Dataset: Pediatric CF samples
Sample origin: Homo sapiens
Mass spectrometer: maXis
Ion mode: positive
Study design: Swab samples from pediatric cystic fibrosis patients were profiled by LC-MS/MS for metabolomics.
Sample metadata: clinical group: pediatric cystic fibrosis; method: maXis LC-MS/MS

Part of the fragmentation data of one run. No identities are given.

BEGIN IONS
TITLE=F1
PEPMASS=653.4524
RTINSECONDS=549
87.0400 4
177.1133 4
203.1293 3
251.1890 3
279.1823 3
319.2055 3
337.1048 100
337.2096 3
338.1095 21
349.2476 3
475.2937 3
651.3286 5
651.4000 4
651.4902 5
END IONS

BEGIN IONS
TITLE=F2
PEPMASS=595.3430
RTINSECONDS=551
133.0850 1
199.1316 1
212.0276 1
257.0282 2
258.0270 2
465.2069 7
466.2083 2
483.2108 2
539.2821 15
540.2802 5
541.2915 1
593.3230 2
593.4040 1
595.3425 100
END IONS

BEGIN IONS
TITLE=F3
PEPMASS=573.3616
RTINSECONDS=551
139.0372 7
165.0184 13
167.0332 8
183.0280 16
211.0269 11
227.1011 4
239.0191 25
240.0181 8
257.0270 100
258.0336 17
261.1088 6
571.3433 4
571.3912 9
571.4326 5
END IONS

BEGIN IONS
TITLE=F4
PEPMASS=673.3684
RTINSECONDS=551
231.1510 5
407.2015 61
408.2079 20
431.1064 5
487.1550 3
499.2546 4
543.2276 12
573.3472 3
599.2871 6
617.2995 18
618.3053 5
671.3431 3
671.4579 10
673.3666 100
END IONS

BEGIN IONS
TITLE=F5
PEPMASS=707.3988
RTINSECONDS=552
158.0853 5
169.0268 5
184.0724 100
185.0777 7
337.0997 5
365.1366 39
366.1380 6
391.0772 9
542.4590 7
543.4391 5
566.5559 5
705.3728 7
705.5004 5
707.3995 50
END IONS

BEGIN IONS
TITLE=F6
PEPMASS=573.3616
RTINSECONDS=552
139.0379 11
165.0154 14
171.0288 69
172.0341 7
183.0261 13
211.0248 10
227.0897 27
229.0313 8
239.0186 30
243.0076 10
257.0280 100
259.0350 12
275.0422 11
530.3653 7
END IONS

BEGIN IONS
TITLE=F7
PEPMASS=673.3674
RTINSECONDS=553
164.9226 5
293.0350 6
365.1376 5
407.2024 62
408.2068 6
543.2288 5
571.3048 5
599.2864 4
617.3066 14
618.2998 7
618.3380 5
671.3439 5
671.4745 8
673.3681 100
END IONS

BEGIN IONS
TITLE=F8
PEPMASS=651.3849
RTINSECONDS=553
207.0065 13
232.9869 17
250.9964 12
278.9886 87
279.9894 11
280.9955 8
297.0019 37
335.0515 30
337.1038 100
338.1067 30
353.0614 14
409.1313 8
410.1246 8
465.1877 10
END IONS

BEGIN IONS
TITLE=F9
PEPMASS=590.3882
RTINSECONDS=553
165.0160 5
183.0277 8
190.9979 11
209.0064 28
211.0225 18
237.0012 23
239.0179 15
255.0125 28
256.9885 5
257.0291 100
258.0332 9
311.0772 7
313.0888 7
537.2667 13
END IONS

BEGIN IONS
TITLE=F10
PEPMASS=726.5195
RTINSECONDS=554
117.0909 29
157.1197 32
175.1318 94
186.1219 39
233.1757 65
291.2164 50
309.2839 28
361.2697 100
389.2490 38
390.2653 27
407.2921 28
505.3353 43
723.3997 47
724.4904 56
END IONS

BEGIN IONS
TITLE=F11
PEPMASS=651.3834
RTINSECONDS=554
151.1143 4
207.0028 24
232.9845 16
250.9928 11
263.0659 4
268.9994 4
278.9894 100
279.9922 9
297.0001 19
335.0518 19
337.1045 46
338.1082 16
353.0703 7
409.1285 7
END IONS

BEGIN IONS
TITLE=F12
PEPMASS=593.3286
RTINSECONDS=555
161.1413 11
165.0164 14
183.0321 14
193.0151 16
199.1329 16
239.0193 18
257.0275 60
327.2178 13
327.3351 13
491.2579 14
537.2603 36
539.2775 27
591.4456 12
593.3222 100
END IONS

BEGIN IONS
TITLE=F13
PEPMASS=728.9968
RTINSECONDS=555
117.0910 20
175.1314 49
186.1218 26
233.1721 19
273.1855 22
291.2174 23
389.2489 25
447.2869 23
448.3008 18
505.3341 20
621.4168 21
725.5477 23
726.4722 36
729.0013 100
END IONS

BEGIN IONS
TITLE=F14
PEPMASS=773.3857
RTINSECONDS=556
184.0732 60
185.0679 9
195.0028 8
292.2293 12
370.1145 8
411.7310 7
487.1670 14
717.3195 9
769.5681 11
770.5347 13
771.4438 9
771.5311 18
771.5807 15
773.3806 100
END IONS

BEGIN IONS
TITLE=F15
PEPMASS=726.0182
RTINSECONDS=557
115.0728 19
117.0908 96
157.1212 23
175.1326 100
186.1239 43
215.1432 24
233.1727 88
291.2184 50
361.2709 18
389.2494 23
447.2940 35
505.3355 25
563.3693 32
723.4792 34
END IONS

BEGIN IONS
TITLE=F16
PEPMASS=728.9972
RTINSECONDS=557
117.0916 25
175.1294 17
186.1219 18
215.1439 39
233.1753 18
447.2926 24
505.3322 27
506.3358 15
563.3722 18
621.4149 15
679.4590 15
726.4913 18
726.5390 15
728.9990 100
END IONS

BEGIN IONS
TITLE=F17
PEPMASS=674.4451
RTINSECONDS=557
223.0607 24
277.0706 53
279.1186 24
305.0625 100
306.0666 19
323.0773 58
333.1286 23
351.1408 27
365.1313 20
379.1342 56
407.2037 50
408.2056 19
435.2005 57
509.2717 23
END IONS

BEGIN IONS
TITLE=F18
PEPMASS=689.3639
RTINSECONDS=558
197.0053 21
215.0173 27
219.2110 14
297.2775 15
423.2094 12
479.2560 65
480.2615 12
497.2656 28
498.2657 12
550.4807 13
633.3065 13
687.4160 51
687.5009 28
689.3639 100
END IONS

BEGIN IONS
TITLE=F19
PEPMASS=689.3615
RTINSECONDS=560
151.0023 12
197.0060 19
215.0133 20
233.0301 21
479.2593 84
480.2621 17
497.2695 92
498.2688 21
549.4860 17
633.3019 23
634.3037 19
687.4203 36
687.4779 37
689.3607 100
END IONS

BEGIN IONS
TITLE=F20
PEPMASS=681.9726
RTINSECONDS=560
197.0059 9
271.0826 14
273.1973 8
289.0936 18
337.1103 9
338.1039 9
345.1530 11
365.1331 65
366.1328 12
401.2162 15
457.2709 9
458.3072 9
679.4000 100
680.4038 49
END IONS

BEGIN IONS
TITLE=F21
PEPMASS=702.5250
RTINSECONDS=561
142.0235 4
184.0713 100
231.0595 6
240.8507 4
337.2805 6
339.2634 5
339.2933 9
340.2900 5
523.4531 5
540.4664 21
541.4644 6
687.4788 6
699.4717 5
699.4985 7
END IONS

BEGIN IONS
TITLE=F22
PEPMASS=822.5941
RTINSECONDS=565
184.0731 25
197.1177 8
215.1257 65
309.2767 100
310.2800 27
365.1372 17
459.3187 8
819.4542 19
819.5106 20
819.5613 9
820.4560 19
820.5331 16
820.5761 15
822.5905 38
END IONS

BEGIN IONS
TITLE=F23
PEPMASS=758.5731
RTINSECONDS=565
175.1314 16
184.0736 100
185.0746 9
243.2113 14
260.2364 49
261.2400 10
300.2962 8
364.3219 9
447.2976 12
578.5129 9
727.9773 9
755.5687 19
756.5615 16
758.5724 8
END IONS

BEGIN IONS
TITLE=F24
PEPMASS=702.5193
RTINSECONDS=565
184.0741 100
199.1314 8
305.0667 10
311.2949 11
312.2986 10
321.0555 8
339.2887 13
349.0509 8
377.1240 8
476.2422 9
540.4646 8
542.4413 9
585.4100 27
586.4242 8
END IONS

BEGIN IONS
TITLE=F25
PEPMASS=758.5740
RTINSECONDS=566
117.0960 8
143.1052 8
175.1298 10
184.0722 100
185.0711 9
247.1780 8
260.2351 14
264.2281 8
276.2338 9
300.2902 10
542.4866 10
563.3755 13
755.5524 16
756.5834 7
END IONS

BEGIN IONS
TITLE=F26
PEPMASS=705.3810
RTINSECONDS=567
117.0907 6
184.0723 87
185.0766 9
339.2862 8
341.2999 6
365.1351 10
366.1462 7
447.1963 11
476.2313 15
649.3228 11
702.3657 10
703.3773 6
703.4930 57
705.3797 100
END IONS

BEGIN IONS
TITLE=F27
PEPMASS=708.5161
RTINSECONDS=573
102.1178 18
117.0909 54
184.0741 100
200.1225 23
203.1258 67
365.1382 81
366.1396 24
367.2678 25
377.2508 23
395.2657 31
395.3241 18
563.3685 22
705.3818 51
706.3812 43
END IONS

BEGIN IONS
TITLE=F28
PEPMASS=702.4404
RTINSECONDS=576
184.0721 9
223.0247 25
249.0006 18
251.0178 7
267.0138 14
276.9977 5
295.0081 100
296.0101 10
311.0013 6
313.0187 70
314.0204 9
369.0807 18
370.0805 10
425.1503 7
END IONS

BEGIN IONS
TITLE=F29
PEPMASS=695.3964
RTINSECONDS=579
302.0218 6
419.2085 6
519.2460 3
521.2725 4
565.2604 5
593.3281 16
594.3359 4
621.3265 7
639.3290 6
640.3307 4
692.5090 3
693.3791 5
693.5261 5
695.3982 100
END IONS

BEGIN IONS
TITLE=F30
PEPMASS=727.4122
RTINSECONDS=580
184.0744 7
279.2723 6
313.0187 8
361.2702 8
533.3117 6
541.2218 9
671.3444 12
672.3503 9
724.3905 16
724.4827 6
724.5101 6
725.4120 17
725.4771 7
727.4138 100
END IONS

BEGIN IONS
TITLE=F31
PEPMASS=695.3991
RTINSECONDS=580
95.0861 13
193.1255 8
345.1282 8
507.3381 8
521.2713 12
593.3241 18
621.3179 15
635.3851 8
637.3118 8
693.3796 23
693.4566 11
693.4997 15
693.5270 17
695.3970 100
END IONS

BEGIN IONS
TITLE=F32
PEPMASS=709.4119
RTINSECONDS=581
297.0242 2
298.0241 2
365.1347 3
505.2756 2
523.2170 2
577.2640 3
579.2753 4
595.2729 2
651.3360 5
652.3439 3
653.3477 10
654.3486 3
707.3969 39
709.4123 100
END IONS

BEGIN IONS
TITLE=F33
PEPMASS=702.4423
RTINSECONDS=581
184.0749 13
223.0218 12
225.0390 16
249.0017 11
251.0175 10
267.0122 11
276.9952 10
295.0056 38
297.0223 96
298.0271 9
313.0194 38
315.0328 100
371.0950 29
427.1592 11
END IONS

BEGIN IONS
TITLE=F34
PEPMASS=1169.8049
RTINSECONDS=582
329.1592 1
397.3024 1
556.8576 1
685.1741 1
707.4019 13
708.3977 7
709.4150 100
709.5114 2
710.4169 37
711.4261 9
712.4057 2
723.4164 1
987.4559 2
1166.3619 1
END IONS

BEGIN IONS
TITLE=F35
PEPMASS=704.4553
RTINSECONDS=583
225.0383 13
249.0027 9
267.0149 8
295.0070 19
297.0237 100
298.0249 11
313.0196 15
315.0328 95
316.0372 12
323.0763 8
333.0404 9
371.0948 25
427.1591 13
651.3326 11
END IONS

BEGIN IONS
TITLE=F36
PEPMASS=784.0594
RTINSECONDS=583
117.0919 23
157.1205 21
175.1306 51
184.0723 81
186.1228 31
233.1760 25
291.2146 22
331.2222 22
393.2960 100
394.3016 21
413.2670 57
447.2942 20
781.5765 18
784.0605 20
END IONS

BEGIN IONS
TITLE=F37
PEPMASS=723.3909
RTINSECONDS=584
333.0357 4
337.1037 14
389.0927 1
521.2735 2
555.1989 1
593.2644 2
599.4271 2
611.2646 5
612.2683 2
621.3198 3
667.3284 15
668.3295 6
721.4111 5
723.3907 100
END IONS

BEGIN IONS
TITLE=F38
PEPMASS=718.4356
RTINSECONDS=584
239.0914 29
267.0830 17
293.0640 11
295.1548 17
311.0014 18
311.0725 12
323.1486 36
325.1967 24
349.1284 12
367.1362 25
423.2002 100
424.2018 14
497.2724 19
525.2688 21
END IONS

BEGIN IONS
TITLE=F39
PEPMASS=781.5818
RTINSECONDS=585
117.0921 40
157.1213 20
175.1317 86
215.1447 21
233.1746 47
349.2579 21
393.2953 100
394.2977 28
407.2981 19
413.2648 53
414.2642 17
447.2901 16
563.3759 18
779.4512 68
END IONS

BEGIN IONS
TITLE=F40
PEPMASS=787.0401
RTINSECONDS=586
117.0907 33
175.1331 26
184.0744 33
186.1233 39
244.1646 32
302.2027 19
331.2234 20
447.2923 25
505.3336 25
563.3802 19
621.4149 19
737.5060 18
784.5590 19
787.0372 100
END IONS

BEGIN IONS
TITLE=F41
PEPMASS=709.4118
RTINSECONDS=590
181.0843 3
183.1383 4
241.1098 3
315.0360 5
365.1411 6
366.1342 3
413.3036 3
579.2761 5
651.3268 3
653.3527 10
654.3629 3
707.3978 8
707.4534 6
709.4133 100
END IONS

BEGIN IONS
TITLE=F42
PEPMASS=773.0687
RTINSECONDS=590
117.0920 21
175.1335 100
184.0699 34
233.1732 31
367.0625 23
405.1166 23
423.1290 34
424.1358 16
479.1919 35
535.2477 42
553.2532 19
609.3163 32
610.3329 22
771.5061 20
END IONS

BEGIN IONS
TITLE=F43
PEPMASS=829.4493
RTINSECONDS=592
293.2167 12
307.1186 10
366.1385 19
407.2074 15
447.2851 13
483.3792 65
484.3840 48
485.3788 18
485.4194 10
699.3226 10
773.3861 12
825.6022 14
826.5945 12
829.4452 100
END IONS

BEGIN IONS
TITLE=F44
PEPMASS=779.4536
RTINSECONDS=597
87.0449 6
115.0768 6
146.9782 4
157.1230 7
184.0725 13
215.1690 4
231.1589 5
233.1732 6
337.1007 7
389.2524 6
674.5269 4
705.3975 6
776.5416 4
779.4559 100
END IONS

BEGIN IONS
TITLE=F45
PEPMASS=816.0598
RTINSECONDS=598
115.0736 40
117.0913 52
157.1196 35
215.1450 53
233.1705 33
273.1813 27
331.2316 24
389.2507 28
447.2893 27
505.3332 26
563.3824 32
621.4146 35
813.5830 31
816.0605 100
END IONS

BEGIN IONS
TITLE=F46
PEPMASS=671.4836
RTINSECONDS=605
177.1098 10
330.2438 9
339.1953 9
365.1319 10
371.3731 10
377.2274 8
483.3667 9
601.4379 16
622.4236 9
624.4199 10
668.4969 8
669.4581 11
669.5178 18
671.4886 100
END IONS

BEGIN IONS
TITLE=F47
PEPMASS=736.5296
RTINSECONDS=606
99.0778 5
139.1094 6
147.1201 5
149.0589 10
184.0695 19
250.1191 6
283.2323 5
337.0994 11
452.3435 6
467.3423 5
732.5919 7
733.5795 7
734.5809 6
736.5302 100
END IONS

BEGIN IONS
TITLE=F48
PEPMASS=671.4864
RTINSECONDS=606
133.0897 7
161.1303 7
184.2172 8
227.1298 12
309.2768 13
335.0771 7
335.2174 12
404.2612 8
529.3736 7
531.4163 7
601.4643 7
668.4993 7
669.4961 13
671.4847 100
END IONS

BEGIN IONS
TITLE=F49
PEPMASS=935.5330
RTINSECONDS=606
133.0843 9
161.0960 6
354.8057 6
467.3959 9
517.3772 7
520.4075 6
675.2946 6
719.9976 6
770.5310 6
867.5340 6
931.7402 6
933.5167 56
933.7676 6
935.5344 100
END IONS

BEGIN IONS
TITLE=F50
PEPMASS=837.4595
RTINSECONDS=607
117.0918 3
157.1230 4
175.1318 3
311.2918 3
389.2485 4
521.3497 3
538.2718 4
640.3221 2
641.3370 3
781.4036 9
835.4801 12
835.5862 4
835.6467 2
837.4582 100
END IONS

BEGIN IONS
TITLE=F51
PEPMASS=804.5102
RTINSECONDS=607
117.0907 19
175.1300 24
233.1721 21
313.0251 16
341.0128 100
359.0222 52
360.0244 19
365.1295 51
397.0774 20
415.0846 25
447.2905 23
465.3778 45
471.1424 39
527.2056 16
END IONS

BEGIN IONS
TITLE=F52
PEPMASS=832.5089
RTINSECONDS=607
279.0844 22
335.1518 15
351.0700 25
367.0275 35
369.0069 14
435.1988 38
453.1286 14
471.1549 15
481.2060 31
537.2653 100
538.2730 16
583.2719 14
639.3392 76
640.3434 18
END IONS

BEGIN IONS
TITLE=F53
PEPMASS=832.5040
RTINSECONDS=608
276.9961 14
367.0305 22
379.1301 16
407.1317 23
409.2158 14
425.0865 13
435.2039 26
481.2083 20
482.2171 13
509.2686 25
537.2675 67
538.2722 19
639.3362 100
640.3326 15
END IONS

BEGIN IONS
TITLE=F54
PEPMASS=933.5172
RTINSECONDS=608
239.1596 6
279.2220 7
308.1504 6
309.2570 8
351.0637 6
467.0737 8
468.0836 8
471.3062 6
523.1456 10
553.3708 7
840.4801 9
930.6647 9
931.6733 11
933.5115 100
END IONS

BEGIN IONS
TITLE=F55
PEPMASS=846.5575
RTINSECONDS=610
337.0202 10
353.0114 8
355.0305 100
356.0285 23
373.0395 10
411.0920 32
421.3692 6
467.1599 11
541.2267 22
563.3748 6
597.2847 7
727.4240 12
815.5522 6
844.5889 10
END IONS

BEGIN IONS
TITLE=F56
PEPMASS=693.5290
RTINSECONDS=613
143.1055 8
148.1253 8
164.1479 8
189.1243 8
253.2572 8
302.2112 8
396.3699 7
399.3179 10
493.4328 9
621.4094 8
691.4586 17
691.5166 9
691.5533 16
693.5261 100
END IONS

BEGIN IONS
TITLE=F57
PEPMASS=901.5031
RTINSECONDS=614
199.1732 3
449.1408 3
460.2722 3
499.3757 3
558.4711 3
561.2766 3
619.4314 3
635.3365 4
707.4075 3
899.5042 5
899.5960 5
899.6643 8
899.7514 3
901.5043 100
END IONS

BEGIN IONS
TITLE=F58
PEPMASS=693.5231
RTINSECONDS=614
111.0535 8
133.0854 12
207.1365 6
223.0651 6
256.1510 7
256.2050 7
269.2201 7
324.3474 6
337.1049 6
357.2742 9
429.2589 6
691.4872 26
691.5252 24
693.5271 100
END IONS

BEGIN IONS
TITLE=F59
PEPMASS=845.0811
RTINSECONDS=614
117.0895 28
186.1234 43
233.1755 29
244.1629 50
389.2522 28
505.3371 36
621.4188 29
679.4647 22
795.5356 25
841.5829 22
842.0959 22
842.5906 46
843.1109 27
845.0844 100
END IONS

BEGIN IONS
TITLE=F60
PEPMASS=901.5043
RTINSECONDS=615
127.0809 3
177.1227 2
275.1936 3
304.7346 2
397.2274 3
466.3822 4
549.2477 3
707.4023 2
897.7401 2
898.7078 5
899.5042 3
899.5844 2
899.7391 5
901.5042 100
END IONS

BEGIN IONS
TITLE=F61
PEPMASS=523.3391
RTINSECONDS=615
89.0596 8
90.9776 9
144.0928 5
154.0376 5
164.0713 6
171.1323 5
177.1187 4
188.1323 5
193.1579 4
241.1960 6
307.0899 5
329.2492 5
521.4509 5
523.3389 100
END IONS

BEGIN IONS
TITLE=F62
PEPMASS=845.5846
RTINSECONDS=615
157.1219 30
175.1335 47
186.1214 27
233.1746 42
273.1902 25
389.2505 39
447.2906 40
621.4195 43
679.4680 33
842.1045 75
842.6085 55
843.1075 54
843.5939 51
845.5858 100
END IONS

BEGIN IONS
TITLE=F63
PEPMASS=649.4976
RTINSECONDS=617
107.0841 5
148.1223 5
209.0909 5
264.8481 4
280.1135 4
283.2653 7
297.2783 10
323.2545 5
337.1026 100
338.1070 38
354.2724 4
647.4510 7
647.4971 6
649.5002 46
END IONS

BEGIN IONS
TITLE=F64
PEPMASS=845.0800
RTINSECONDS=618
117.0897 19
157.1219 18
175.1323 18
233.1750 16
244.1631 24
273.1863 15
447.2947 14
505.3358 15
621.4107 18
679.4514 19
842.1091 19
842.6023 42
843.1071 14
845.0814 100
END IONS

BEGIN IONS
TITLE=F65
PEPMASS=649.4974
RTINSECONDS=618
133.0948 4
174.1428 2
182.1787 3
190.1067 3
322.2407 3
337.1020 100
338.1071 11
477.3471 3
519.4023 2
605.2574 3
646.4629 5
647.4158 3
647.4708 10
649.5006 22
END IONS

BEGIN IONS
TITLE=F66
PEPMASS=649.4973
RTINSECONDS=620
142.9366 7
164.9150 6
203.1469 5
217.0790 4
235.1991 4
297.2800 10
337.1021 100
337.1552 5
337.2659 4
338.1093 22
339.1088 5
489.3480 7
647.4824 14
649.5042 49
END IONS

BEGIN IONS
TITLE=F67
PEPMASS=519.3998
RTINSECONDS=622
113.0966 4
121.1140 4
171.1387 6
177.1673 5
191.0657 4
233.1153 36
234.1149 7
235.1286 100
236.1322 14
283.0576 4
349.2271 4
417.0380 4
517.3863 7
519.3951 19
END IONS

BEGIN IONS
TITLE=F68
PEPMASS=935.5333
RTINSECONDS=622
115.0753 10
135.0993 9
217.1614 8
270.1504 8
306.2563 9
337.1121 8
355.0270 11
357.1910 8
389.2677 8
932.6315 8
933.5073 13
933.6586 9
933.7425 14
935.5334 100
END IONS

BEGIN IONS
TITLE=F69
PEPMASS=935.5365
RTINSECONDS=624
87.0479 8
117.0938 8
135.1143 7
257.1527 7
279.2373 7
458.2927 7
495.3323 8
656.0257 8
808.5944 9
932.6611 14
933.5158 14
933.6762 11
933.7662 8
935.5326 100
END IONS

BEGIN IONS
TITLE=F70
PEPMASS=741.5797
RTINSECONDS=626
123.1241 8
129.0641 8
164.0126 9
189.1663 9
289.2966 8
305.1850 8
337.1017 9
397.3810 12
601.5121 9
737.4421 8
738.5245 8
739.4752 8
739.5278 28
741.5833 100
END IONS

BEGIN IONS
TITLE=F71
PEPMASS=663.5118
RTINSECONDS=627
175.1300 7
254.2135 9
277.1747 8
278.1060 7
294.2251 10
311.2896 15
337.2688 8
365.1382 25
411.3635 12
467.3514 8
485.3082 8
661.4564 15
661.5038 15
663.5110 100
END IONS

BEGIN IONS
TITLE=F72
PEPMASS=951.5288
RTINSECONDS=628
157.1192 9
193.1207 6
205.1968 7
226.9437 7
302.7014 7
309.2782 6
382.2594 7
425.3775 13
610.3962 7
849.4580 7
947.5389 8
947.7407 7
949.6928 13
951.5268 100
END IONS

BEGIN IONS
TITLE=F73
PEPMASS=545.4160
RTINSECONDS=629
93.0729 8
111.0813 9
135.1201 10
145.1058 14
159.1190 8
235.1348 12
261.1440 100
262.1510 32
283.2613 20
307.1082 10
337.1012 11
511.2239 10
542.4852 8
545.4125 62
END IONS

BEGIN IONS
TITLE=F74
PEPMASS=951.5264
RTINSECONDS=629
118.0937 9
121.1032 8
156.0938 8
167.1041 8
184.0701 8
279.2286 8
332.2189 11
409.0986 10
823.5437 8
948.5640 11
948.7408 9
949.5435 21
949.7677 13
951.5233 100
END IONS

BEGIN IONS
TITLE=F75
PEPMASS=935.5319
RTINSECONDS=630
87.0448 5
169.1244 5
233.1701 6
279.2442 5
395.0347 5
413.0299 25
467.0938 5
469.1013 7
524.1406 6
525.1528 10
932.7311 5
933.6362 5
933.6832 7
935.5358 100
END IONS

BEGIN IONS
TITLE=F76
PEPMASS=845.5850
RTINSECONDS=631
115.0734 28
117.0906 21
186.1258 20
244.1728 19
273.1837 21
447.2910 27
679.4577 31
795.5389 19
842.0951 32
842.5981 31
843.1185 24
843.5754 38
844.0833 43
845.5874 100
END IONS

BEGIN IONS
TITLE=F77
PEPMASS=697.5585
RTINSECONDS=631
133.0951 14
167.1041 9
206.1396 7
241.0439 7
243.2036 8
262.2507 10
266.2902 8
415.2077 11
458.2853 7
554.3722 7
694.4989 10
694.5367 13
695.5347 35
697.5630 100
END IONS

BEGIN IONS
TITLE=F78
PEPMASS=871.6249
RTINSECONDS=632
117.0902 89
175.1302 49
215.1436 41
233.1752 95
244.1639 40
291.2165 63
367.2651 37
447.2902 32
505.3430 35
679.4725 44
732.5456 38
869.1491 46
870.1153 46
871.6235 100
END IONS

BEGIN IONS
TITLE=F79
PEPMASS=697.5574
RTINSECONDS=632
149.0935 6
159.9550 6
165.1273 6
187.1114 6
223.0922 6
262.2520 10
297.2117 7
335.2526 6
365.1266 8
413.2693 9
694.5300 6
695.4966 13
695.5474 17
697.5532 100
END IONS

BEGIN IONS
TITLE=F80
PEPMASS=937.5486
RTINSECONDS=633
395.0288 2
396.0249 2
397.0284 2
413.0401 3
414.0414 3
469.0953 3
470.1060 2
525.1588 1
526.1645 1
582.2111 2
767.4212 1
881.4768 1
935.5327 38
937.5496 100
END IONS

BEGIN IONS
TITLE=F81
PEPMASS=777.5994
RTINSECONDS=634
117.0902 18
223.0591 20
233.1706 22
299.0649 39
337.1032 47
355.0647 45
359.0367 15
371.1014 29
389.2468 27
429.0837 17
447.2873 22
465.3778 19
775.5914 25
777.5959 100
END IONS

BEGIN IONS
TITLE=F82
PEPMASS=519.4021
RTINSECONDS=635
203.0977 8
235.0919 5
235.1318 100
235.1657 7
236.1271 10
287.1961 6
309.2581 9
344.9716 5
414.2498 5
426.3577 5
517.4240 11
519.4078 20
END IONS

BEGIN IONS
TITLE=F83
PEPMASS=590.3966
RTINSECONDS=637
175.1308 24
197.1184 13
307.1837 15
311.1875 14
389.2481 47
408.2531 17
445.2742 16
447.2949 36
505.3321 26
563.3691 24
587.4512 13
587.5445 91
588.5472 30
590.3991 100
END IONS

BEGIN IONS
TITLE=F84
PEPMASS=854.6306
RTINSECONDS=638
116.0796 9
117.0922 9
157.1197 10
175.1366 18
233.1761 28
307.2517 12
337.1090 11
389.2548 9
851.6209 10
851.7049 31
852.0568 9
852.6393 19
853.0682 17
854.6276 100
END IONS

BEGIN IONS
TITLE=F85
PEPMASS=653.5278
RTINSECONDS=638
89.0618 3
153.0860 2
159.1131 3
169.0994 3
282.2742 4
300.2827 2
337.1051 100
338.1050 17
338.1480 2
375.2484 3
638.6152 6
651.4479 4
651.5116 12
653.5305 40
END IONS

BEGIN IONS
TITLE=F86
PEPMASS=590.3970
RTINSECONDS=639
186.1248 20
233.1791 21
277.2139 14
342.2204 13
387.2283 14
389.2487 32
409.2657 19
447.3001 23
496.3277 14
563.3773 23
587.5493 71
588.4329 19
588.5375 19
590.3997 100
END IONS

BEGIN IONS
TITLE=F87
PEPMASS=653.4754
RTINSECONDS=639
261.2041 2
282.2753 5
297.1685 3
337.1044 100
338.1082 20
339.1145 3
343.2235 2
407.3621 2
411.3657 3
638.5867 4
650.4935 3
651.5247 9
651.6846 4
653.4767 26
END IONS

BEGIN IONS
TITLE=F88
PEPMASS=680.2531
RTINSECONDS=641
149.1336 3
162.9948 3
185.1583 3
199.1683 20
241.2021 3
254.1686 3
337.1043 35
338.1093 12
365.1342 100
366.1365 25
367.1403 8
397.2619 5
612.4148 4
677.5411 7
END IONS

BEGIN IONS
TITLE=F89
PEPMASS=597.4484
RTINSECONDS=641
123.1183 11
177.1090 8
195.1354 11
226.9488 9
257.1807 9
264.2701 9
282.2701 9
317.2071 52
323.1794 11
327.2295 13
411.3512 12
418.2351 8
595.4304 17
597.4527 100
END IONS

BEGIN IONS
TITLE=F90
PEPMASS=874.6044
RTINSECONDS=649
117.0882 28
175.1339 31
186.1225 34
233.1740 37
302.2012 27
389.2463 29
505.3382 28
506.3347 26
679.4542 45
871.1252 37
871.6279 56
872.1295 48
872.6315 38
874.6096 100
END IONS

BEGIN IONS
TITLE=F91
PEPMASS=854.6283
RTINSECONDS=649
117.0907 24
157.1200 15
203.1211 14
215.1660 14
233.1805 12
270.7068 21
272.2610 12
307.2593 17
417.2381 13
850.6949 19
851.6086 15
851.6909 32
852.7005 15
854.6312 100
END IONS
